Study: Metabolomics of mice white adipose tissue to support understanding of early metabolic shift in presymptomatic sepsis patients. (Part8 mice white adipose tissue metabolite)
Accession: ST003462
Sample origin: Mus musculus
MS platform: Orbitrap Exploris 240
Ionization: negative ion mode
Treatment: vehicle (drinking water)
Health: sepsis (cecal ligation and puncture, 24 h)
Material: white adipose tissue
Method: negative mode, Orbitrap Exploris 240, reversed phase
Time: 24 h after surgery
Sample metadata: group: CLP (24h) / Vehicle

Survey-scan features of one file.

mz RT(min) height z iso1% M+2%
292.167 5.39 3.5e5 - - -
457.242 5.39 9.2e4 - - -
400.983 5.39 9.0e4 - - -
390.954 5.39 8.6e4 - - -
411.012 5.39 8.4e4 - - -
395.157 5.40 2.1e5 - - -
219.845 5.40 1.5e5 - - -
373.221 5.40 1.2e5 - - -
205.840 5.40 8.6e4 - - -
170.833 5.40 7.4e4 - - -
397.061 5.42 3.7e5 - - -
125.873 5.42 3.2e5 - - -
227.894 5.42 2.3e5 - - -
402.200 5.42 1.4e5 - - -
197.902 5.42 1.2e5 - - -
221.842 5.42 9.3e4 - - -
380.967 5.42 6.7e4 - - -
360.141 5.42 6.0e4 - - -
400.013 5.43 2.1e5 - - -
410.042 5.43 1.9e5 - - -
391.981 5.43 1.6e5 - - -
343.199 5.43 7.2e4 - - -
173.926 5.43 7.0e4 - - -
402.010 5.43 5.7e4 - - -
459.930 5.44 3.0e5 1 30 65
233.097 5.44 2.9e5 - - -
389.984 5.44 2.7e5 - - -
469.959 5.44 2.3e5 - - -
479.988 5.44 2.1e5 - - -
357.961 5.44 1.9e5 - - -
434.990 5.44 1.3e5 - - -
359.958 5.44 1.2e5 - - -
321.985 5.44 1.1e5 - - -
424.961 5.44 7.5e4 - - -
471.956 5.44 6.9e4 - - -
221.093 5.44 6.7e4 - - -
391.235 5.44 6.2e4 - - -
451.034 5.44 6.0e4 - - -
580.920 5.44 5.8e4 - - -
365.044 5.44 5.6e4 - - -
316.188 5.45 2.4e5 1 14 -
364.087 5.45 1.4e5 - - -
414.247 5.45 1.3e5 - - -
615.301 5.45 1.1e5 - - -
332.013 5.45 8.0e4 - - -
389.187 5.45 7.2e4 - - -
374.959 5.46 2.2e5 1 12 77
438.983 5.46 2.0e5 1 10 95
657.349 5.46 1.7e5 - - -
286.071 5.46 1.5e5 - - -
177.957 5.46 1.3e5 - - -
336.157 5.46 1.3e5 - - -
274.141 5.46 6.2e4 - - -
308.864 5.46 6.1e4 - - -
336.859 5.47 2.9e5 - - -
221.947 5.47 2.9e5 - - -
180.900 5.47 2.6e5 - - -
229.874 5.47 2.2e5 - - -
239.903 5.47 2.0e5 - - -
164.836 5.47 1.3e5 - - -
258.146 5.47 1.2e5 - - -
256.955 5.47 1.1e5 - - -
527.368 5.47 1.0e5 - - -
185.845 5.47 9.2e4 - - -
238.858 5.47 8.9e4 - - -
258.916 5.47 8.3e4 - - -
359.183 5.47 8.2e4 - - -
248.887 5.47 8.2e4 - - -
231.871 5.47 8.0e4 - - -
92.920 5.47 6.9e4 - - -
389.223 5.47 6.3e4 - - -
215.868 5.48 3.7e5 - - -
136.910 5.48 3.3e5 - - -
126.881 5.48 2.9e5 - - -
170.871 5.48 2.6e5 - - -
217.866 5.48 2.3e5 - - -
127.870 5.48 2.2e5 - - -
137.899 5.48 2.0e5 - - -
155.874 5.48 1.9e5 - - -
128.878 5.48 1.7e5 - - -
172.868 5.48 1.6e5 - - -
211.918 5.48 1.5e5 - - -
180.973 5.48 1.5e5 - - -
187.861 5.48 1.4e5 - - -
183.848 5.48 1.3e5 - - -
326.830 5.48 1.2e5 - - -
157.872 5.48 1.1e5 - - -
138.907 5.48 1.1e5 - - -
197.890 5.48 9.4e4 - - -
182.897 5.48 9.3e4 - - -
207.837 5.48 8.6e4 - - -
167.928 5.48 8.3e4 - - -
153.900 5.48 8.1e4 - - -
193.877 5.48 7.7e4 - - -
149.887 5.48 6.6e4 - - -
192.993 5.48 6.4e4 - - -
163.929 5.48 6.1e4 - - -
168.836 5.48 6.0e4 - - -
203.906 5.48 5.7e4 - - -
307.016 5.49 1.5e5 - - -
346.162 5.49 8.6e4 - - -
421.246 5.49 8.2e4 - - -
297.995 5.51 3.0e5 - - -
475.983 5.51 2.4e5 1 24 -
503.101 5.51 2.3e5 - - -
273.055 5.51 2.2e5 - - -
400.179 5.51 1.8e5 - - -
299.992 5.51 1.7e5 - - -
558.161 5.51 1.7e5 - - -
286.177 5.51 1.5e5 - - -
434.140 5.51 1.4e5 - - -
442.173 5.51 1.3e5 - - -
265.083 5.51 1.2e5 - - -
363.050 5.51 9.7e4 - - -
213.124 5.51 8.8e4 - - -
463.983 5.51 8.2e4 - - -
386.039 5.51 8.2e4 - - -
326.060 5.51 7.3e4 - - -
512.157 5.51 6.2e4 - - -
461.220 5.52 3.2e5 - - -
394.162 5.52 2.2e5 - - -
443.162 5.52 1.8e5 - - -
744.422 5.52 1.7e5 - - -
366.130 5.52 1.3e5 - - -
360.177 5.52 1.2e5 - - -
591.107 5.52 1.1e5 - - -
130.944 5.52 1.1e5 - - -
185.947 5.52 1.0e5 - - -
199.007 5.52 9.7e4 - - -
240.110 5.52 9.5e4 - - -
742.424 5.52 8.9e4 - - -
302.080 5.52 8.6e4 - - -
443.180 5.52 7.9e4 - - -
330.167 5.52 7.9e4 - - -
316.057 5.52 6.6e4 - - -
125.036 5.53 3.0e5 - - -
171.116 5.53 2.7e5 - - -
359.055 5.53 2.5e5 - - -
435.147 5.53 2.4e5 - - -
382.011 5.53 2.4e5 - - -
371.110 5.53 2.2e5 - - -
513.163 5.53 2.0e5 - - -
154.089 5.53 1.8e5 - - -
447.176 5.53 1.8e5 - - -
413.206 5.53 1.4e5 - - -
300.066 5.53 1.4e5 - - -
511.134 5.53 1.2e5 - - -
357.214 5.53 1.0e5 - - -
229.937 5.53 9.9e4 - - -
331.115 5.53 9.6e4 - - -
110.976 5.53 9.1e4 - - -
180.034 5.53 8.4e4 - - -
146.961 5.53 8.4e4 - - -
151.051 5.53 7.6e4 - - -
455.215 5.53 6.7e4 - - -
321.067 5.53 6.5e4 - - -
203.074 5.53 6.2e4 - - -
203.087 5.53 5.9e4 - - -
201.071 5.53 5.8e4 - - -
357.052 5.54 3.1e5 - - -
365.948 5.54 2.3e5 - - -
267.080 5.54 2.1e5 - - -
329.057 5.54 1.7e5 - - -
357.226 5.54 1.5e5 - - -
399.083 5.54 1.4e5 - - -
536.085 5.54 1.3e5 - - -
297.122 5.54 1.3e5 - - -
512.122 5.54 1.2e5 - - -
316.152 5.54 1.0e5 - - -
162.982 5.54 9.3e4 - - -
405.073 5.54 6.6e4 - - -
377.973 5.55 1.6e5 - - -
367.945 5.55 1.4e5 - - -
375.189 5.55 6.6e4 - - -
624.153 5.56 4.1e5 1 41 -
274.141 5.56 2.8e5 - - -
495.050 5.56 1.3e5 - - -
453.170 5.56 1.1e5 - - -
435.111 5.56 9.9e4 - - -
301.152 5.56 8.3e4 - - -
795.365 5.57 4.1e5 1 40 25
601.197 5.57 4.0e5 1 33 -
351.005 5.57 3.2e5 - - -
147.045 5.57 3.1e5 - - -
713.224 5.57 3.0e5 - - -
497.064 5.57 1.7e5 - - -
188.942 5.57 1.6e5 - - -
555.192 5.57 1.6e5 - - -
955.938 5.57 1.6e5 2 74 -
421.044 5.57 1.5e5 - - -
656.827 5.57 1.1e5 2 59 -
318.167 5.57 1.0e5 - - -
575.005 5.57 9.6e4 - - -
232.059 5.57 9.0e4 - - -
157.931 5.57 8.7e4 - - -
143.952 5.57 8.7e4 - - -
308.007 5.57 7.6e4 - - -
175.942 5.57 6.7e4 - - -
584.121 5.57 6.1e4 - - -
266.013 5.57 5.9e4 - - -
